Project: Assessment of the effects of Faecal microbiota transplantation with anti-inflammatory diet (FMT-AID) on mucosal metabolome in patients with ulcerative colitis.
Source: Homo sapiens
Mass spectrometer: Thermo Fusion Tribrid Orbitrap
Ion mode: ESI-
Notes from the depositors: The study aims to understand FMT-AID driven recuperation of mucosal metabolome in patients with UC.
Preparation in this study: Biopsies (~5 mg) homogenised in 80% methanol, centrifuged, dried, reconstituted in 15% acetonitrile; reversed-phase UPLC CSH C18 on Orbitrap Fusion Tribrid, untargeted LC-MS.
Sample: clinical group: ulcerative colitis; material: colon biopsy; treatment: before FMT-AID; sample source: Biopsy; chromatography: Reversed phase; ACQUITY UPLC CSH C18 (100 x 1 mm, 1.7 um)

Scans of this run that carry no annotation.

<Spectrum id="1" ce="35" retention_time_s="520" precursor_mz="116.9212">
<MZ>100.9254 99.9252 73.0290</MZ>
<intensity>6 100 3</intensity>
</Spectrum>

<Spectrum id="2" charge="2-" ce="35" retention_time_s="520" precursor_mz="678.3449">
<MZ>1140.3864 678.3360 669.3342 668.8329 660.3291 647.3252 646.8206 573.7945 551.7820 340.4498 300.2742 263.7979 248.5204 191.0653 190.0726 189.0695 173.4731 173.4641 154.2826 145.0972 141.0658 107.7754 99.4717 99.0555 92.9259 76.6580 66.2602 63.5845</MZ>
<intensity>15 44 85 41 15 17 19 28 22 11 11 10 11 14 13 100 22 31 10 35 32 11 10 26 11 11 10 10</intensity>
</Spectrum>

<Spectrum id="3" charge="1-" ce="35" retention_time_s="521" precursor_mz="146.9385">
<MZ>102.9481 102.9373 102.9312 100.9328 100.9250 65.0138 61.9879</MZ>
<intensity>13 6 13 9 5 5 100</intensity>
</Spectrum>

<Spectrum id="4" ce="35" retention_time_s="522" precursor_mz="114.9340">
<MZ>114.9334 97.9308 70.5173 69.4796 64.8926 60.3521</MZ>
<intensity>91 100 10 10 10 11</intensity>
</Spectrum>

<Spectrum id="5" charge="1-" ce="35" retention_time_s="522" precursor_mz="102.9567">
<MZ>80.3566 75.2573 71.3760 66.6095 60.1749</MZ>
<intensity>94 89 90 89 100</intensity>
</Spectrum>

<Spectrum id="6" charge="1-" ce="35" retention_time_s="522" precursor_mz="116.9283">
<MZ>116.9278 100.9254 99.9252</MZ>
<intensity>96 7 100</intensity>
</Spectrum>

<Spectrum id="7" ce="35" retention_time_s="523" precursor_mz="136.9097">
<MZ>93.0340 92.9193</MZ>
<intensity>100 3</intensity>
</Spectrum>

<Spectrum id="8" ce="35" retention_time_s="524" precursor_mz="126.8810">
<MZ>125.0601 111.3264 72.9250 72.4933 68.3488 62.5145 60.5549 56.5525 51.5865</MZ>
<intensity>77 74 89 72 100 77 74 86 72</intensity>
</Spectrum>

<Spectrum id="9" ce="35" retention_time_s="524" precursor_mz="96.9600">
<MZ>96.9595 89.8997 79.9568 78.9585 71.9571</MZ>
<intensity>100 3 35 75 2</intensity>
</Spectrum>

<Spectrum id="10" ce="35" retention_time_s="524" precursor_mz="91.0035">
<MZ>86.0446 65.8901</MZ>
<intensity>86 100</intensity>
</Spectrum>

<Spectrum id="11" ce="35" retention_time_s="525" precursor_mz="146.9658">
<MZ>146.9651 102.9483 102.9313 100.9326 61.9879</MZ>
<intensity>4 19 22 5 100</intensity>
</Spectrum>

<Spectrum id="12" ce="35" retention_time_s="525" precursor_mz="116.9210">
<MZ>100.9253 99.9252 73.0290</MZ>
<intensity>6 100 3</intensity>
</Spectrum>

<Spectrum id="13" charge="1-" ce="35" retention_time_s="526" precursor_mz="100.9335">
<MZ>93.1919 87.9348 64.6684 61.6526</MZ>
<intensity>93 96 96 100</intensity>
</Spectrum>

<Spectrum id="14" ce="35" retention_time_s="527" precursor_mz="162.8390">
<MZ>162.8383 132.9264 115.4559 91.0547 88.2031 76.7245 72.2531 58.1590 54.4662 50.1898</MZ>
<intensity>100 7 6 9 7 7 9 6 7 6</intensity>
</Spectrum>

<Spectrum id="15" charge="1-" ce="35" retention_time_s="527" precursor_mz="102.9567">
<MZ>74.7617 54.5168</MZ>
<intensity>85 100</intensity>
</Spectrum>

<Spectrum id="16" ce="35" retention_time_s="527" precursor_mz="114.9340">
<MZ>114.9334 103.7827 97.9307 95.5053 94.6441 72.6781 67.1444 63.7600 59.2924 56.5046 53.3595</MZ>
<intensity>74 9 100 8 9 8 8 8 9 9 8</intensity>
</Spectrum>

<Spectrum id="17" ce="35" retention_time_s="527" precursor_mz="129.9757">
<MZ>92.9582 88.0398 72.1050 64.0433 61.9879</MZ>
<intensity>5 9 6 6 100</intensity>
</Spectrum>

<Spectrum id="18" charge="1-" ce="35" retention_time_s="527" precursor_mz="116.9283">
<MZ>116.9278 100.9253 99.9252</MZ>
<intensity>94 7 100</intensity>
</Spectrum>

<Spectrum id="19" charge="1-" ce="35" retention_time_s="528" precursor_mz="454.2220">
<MZ>227.0315 181.0262 151.0157</MZ>
<intensity>2 100 54</intensity>
</Spectrum>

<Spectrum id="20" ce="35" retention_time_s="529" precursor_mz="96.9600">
<MZ>96.9595 79.9568 78.9585 73.9064 55.9622</MZ>
<intensity>100 30 81 3 2</intensity>
</Spectrum>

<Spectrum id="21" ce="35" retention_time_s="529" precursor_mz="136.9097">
<MZ>99.9252 93.0340</MZ>
<intensity>2 100</intensity>
</Spectrum>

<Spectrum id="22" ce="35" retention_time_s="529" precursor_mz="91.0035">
<MZ>87.2360 82.9071 76.1710 71.8837 71.4052</MZ>
<intensity>96 100 86 90 81</intensity>
</Spectrum>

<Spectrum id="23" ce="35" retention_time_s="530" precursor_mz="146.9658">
<MZ>142.8844 139.1552 129.0184 102.9481 102.9314 100.9327 100.9252 89.0238 87.9246 85.0951 69.0969 61.9879 61.9254</MZ>
<intensity>5 4 5 12 19 6 6 4 4 4 4 100 3</intensity>
</Spectrum>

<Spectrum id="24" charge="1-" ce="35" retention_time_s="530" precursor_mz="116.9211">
<MZ>100.9254 99.9252</MZ>
<intensity>6 100</intensity>
</Spectrum>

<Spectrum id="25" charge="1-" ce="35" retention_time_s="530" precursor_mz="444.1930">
<MZ>444.1921 221.7800 151.8265 100.9884 51.9616</MZ>
<intensity>100 18 20 17 17</intensity>
</Spectrum>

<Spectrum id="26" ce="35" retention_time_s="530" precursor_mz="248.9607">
<MZ>180.8982 136.9093 112.9850 92.9195 57.0097</MZ>
<intensity>4 14 100 18 3</intensity>
</Spectrum>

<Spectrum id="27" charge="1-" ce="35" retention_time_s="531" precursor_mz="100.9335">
<MZ>100.9330 85.4304 66.1038 65.5498 58.1292</MZ>
<intensity>100 65 77 63 76</intensity>
</Spectrum>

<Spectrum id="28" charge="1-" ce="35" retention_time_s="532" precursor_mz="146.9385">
<MZ>102.9480 102.9371 102.9312 100.9327 77.8759 61.9879 59.0866</MZ>
<intensity>12 7 15 5 4 100 4</intensity>
</Spectrum>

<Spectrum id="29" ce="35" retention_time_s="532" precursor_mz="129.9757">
<MZ>88.0398 73.9293 61.9879 60.9665</MZ>
<intensity>16 6 100 5</intensity>
</Spectrum>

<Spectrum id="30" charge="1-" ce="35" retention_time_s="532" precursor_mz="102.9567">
<MZ>91.7513 88.4192 66.2916 65.5795 61.6889 61.6826 60.1245 59.7266 56.5297 51.8023</MZ>
<intensity>100 92 98 92 95 74 84 91 91 95</intensity>
</Spectrum>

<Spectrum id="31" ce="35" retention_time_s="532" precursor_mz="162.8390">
<MZ>162.8383 118.9920 91.0547 71.8906</MZ>
<intensity>100 7 12 8</intensity>
</Spectrum>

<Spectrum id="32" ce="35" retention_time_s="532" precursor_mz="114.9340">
<MZ>114.9333 97.9309 52.0211</MZ>
<intensity>88 100 9</intensity>
</Spectrum>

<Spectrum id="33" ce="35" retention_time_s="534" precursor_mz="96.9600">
<MZ>96.9596 79.9568 78.9585 73.9328</MZ>
<intensity>100 40 89 3</intensity>
</Spectrum>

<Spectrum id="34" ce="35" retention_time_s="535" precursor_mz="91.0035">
<MZ>68.0261 60.6300 53.9432</MZ>
<intensity>94 100 94</intensity>
</Spectrum>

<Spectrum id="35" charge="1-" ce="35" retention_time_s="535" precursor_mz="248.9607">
<MZ>180.8989 165.0322 136.9091 112.9850 92.9194 55.0318</MZ>
<intensity>6 2 24 100 29 3</intensity>
</Spectrum>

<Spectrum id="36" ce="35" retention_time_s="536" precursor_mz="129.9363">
<MZ>126.0204 121.1635 96.1180 88.0398 76.8810 64.9289 61.9879 61.0813</MZ>
<intensity>7 7 6 10 8 7 100 6</intensity>
</Spectrum>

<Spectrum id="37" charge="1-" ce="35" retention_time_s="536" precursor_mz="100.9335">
<MZ>96.6014 91.4604 83.0996 70.8193 69.7603 63.3750 58.5226 57.1724 56.7698 55.9555 55.2205 54.3130</MZ>
<intensity>78 82 82 85 100 88 75 77 91 75 91 82</intensity>
</Spectrum>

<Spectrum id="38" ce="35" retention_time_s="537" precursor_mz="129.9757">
<MZ>88.0399 78.8807 61.9879 54.0682</MZ>
<intensity>9 5 100 6</intensity>
</Spectrum>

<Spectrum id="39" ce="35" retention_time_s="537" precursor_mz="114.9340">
<MZ>114.9333 97.9308 94.0870 53.0262</MZ>
<intensity>93 100 10 9</intensity>
</Spectrum>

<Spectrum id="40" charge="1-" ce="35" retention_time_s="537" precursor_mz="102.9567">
<MZ>92.4101 70.6455 60.3842 59.8464 59.5640 50.5200</MZ>
<intensity>99 99 98 93 96 100</intensity>
</Spectrum>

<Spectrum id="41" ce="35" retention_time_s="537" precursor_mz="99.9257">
<MZ>99.9251 96.6333 69.3942 57.8680 56.4088 56.4061 51.0504 50.2815 50.2642</MZ>
<intensity>100 18 16 16 21 17 14 15 15</intensity>
</Spectrum>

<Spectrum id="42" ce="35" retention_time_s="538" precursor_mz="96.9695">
<MZ>90.9703 79.9568 79.8908 78.9585</MZ>
<intensity>4 42 3 100</intensity>
</Spectrum>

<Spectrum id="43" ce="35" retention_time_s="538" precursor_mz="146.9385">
<MZ>102.9480 102.9372 102.9312 100.9328 96.9704 63.0787 61.9879</MZ>
<intensity>11 5 15 6 4 4 100</intensity>
</Spectrum>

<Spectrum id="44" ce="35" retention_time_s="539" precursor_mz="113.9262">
<MZ>113.9257 105.8013 104.9198 97.9309 95.4993 95.4698 86.7448 82.8063 82.6549 80.2315 66.6661 64.4889</MZ>
<intensity>75 13 13 100 15 12 15 13 15 16 14 14</intensity>
</Spectrum>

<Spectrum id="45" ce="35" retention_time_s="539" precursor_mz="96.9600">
<MZ>96.9595 79.9568 79.0779 78.9585</MZ>
<intensity>100 30 3 82</intensity>
</Spectrum>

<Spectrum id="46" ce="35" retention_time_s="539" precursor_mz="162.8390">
<MZ>162.8383 131.1487 105.0656 91.0547 57.9769</MZ>
<intensity>100 12 14 18 13</intensity>
</Spectrum>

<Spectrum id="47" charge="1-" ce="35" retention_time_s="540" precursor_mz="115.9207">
<MZ>115.9201 99.9252</MZ>
<intensity>94 100</intensity>
</Spectrum>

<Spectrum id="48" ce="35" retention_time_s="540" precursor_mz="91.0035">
<MZ>86.2149 63.7707 61.5494 60.7765 60.5445 51.8242</MZ>
<intensity>72 78 69 81 67 100</intensity>
</Spectrum>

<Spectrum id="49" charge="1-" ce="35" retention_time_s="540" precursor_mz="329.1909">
<MZ>329.1895 270.0091 251.2118 192.9279 148.9379 146.9226 130.9389 124.0921 117.1491 102.9329 100.9330 86.9492 82.9061 60.8932 56.0636</MZ>
<intensity>98 19 8 12 8 57 12 5 4 100 6 5 7 4 4</intensity>
</Spectrum>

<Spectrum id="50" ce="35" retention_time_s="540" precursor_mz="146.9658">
<MZ>102.9483 102.9371 102.9313 100.9328 100.9251 100.0482 70.0237 61.9879 59.9942</MZ>
<intensity>4 7 25 4 6 4 3 100 4</intensity>
</Spectrum>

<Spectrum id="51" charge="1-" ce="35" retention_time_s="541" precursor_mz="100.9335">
<MZ>91.0006</MZ>
<intensity>100</intensity>
</Spectrum>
